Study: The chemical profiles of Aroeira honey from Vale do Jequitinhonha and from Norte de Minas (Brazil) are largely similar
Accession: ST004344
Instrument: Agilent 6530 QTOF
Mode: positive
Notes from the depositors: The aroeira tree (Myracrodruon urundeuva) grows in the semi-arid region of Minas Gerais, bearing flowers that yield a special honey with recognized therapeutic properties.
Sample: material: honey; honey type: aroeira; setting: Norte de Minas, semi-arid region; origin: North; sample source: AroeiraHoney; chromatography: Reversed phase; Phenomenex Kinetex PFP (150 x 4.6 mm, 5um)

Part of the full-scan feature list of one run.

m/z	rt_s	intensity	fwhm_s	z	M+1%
365.135	371	3.6e3	4	-	-
412.218	371	3.7e3	8	-	-
347.124	371	1.4e3	6	-	-
126.967	371	1.2e3	6	-	-
128.951	372	2.5e3	66	-	-
124.040	372	1.1e3	8	-	-
109.030	372	1.0e3	6	-	-
173.072	372	2.6e3	4	-	-
193.930	372	1.8e3	20	-	-
130.064	372	1.5e3	4	-	-
393.299	372	1.5e3	13	-	-
366.134	372	9.8e2	5	-	-
107.050	373	1.4e3	6	-	-
175.919	373	1.3e3	19	-	-
120.082	373	1.8e3	9	-	-
273.185	373	1.0e3	16	-	-
104.009	373	9.8e2	8	-	-
351.120	374	1.8e3	6	1	32
217.107	374	1.2e3	22	-	-
104.107	374	1.0e3	7	-	-
135.044	374	1.6e3	18	-	-
108.082	374	1.0e3	2	-	-
167.035	374	9.7e2	11	-	-
246.116	375	2.1e3	5	1	28
297.241	375	1.7e3	22	-	-
214.146	375	1.2e3	3	-	-
220.098	375	9.9e2	5	-	-
246.112	376	1.8e3	5	-	-
152.980	376	1.7e3	36	-	-
175.922	376	1.2e3	7	-	-
274.109	376	1.1e3	6	-	-
158.060	376	1.0e3	8	-	-
166.087	376	9.5e2	5	-	-
234.149	376	1.7e3	4	-	-
365.104	377	1.6e3	3	-	-
279.159	377	1.2e3	8	-	-
110.009	377	2.3e3	32	-	-
153.042	377	1.8e3	5	-	-
131.071	377	1.0e3	4	-	-
126.949	377	9.9e2	20	-	-
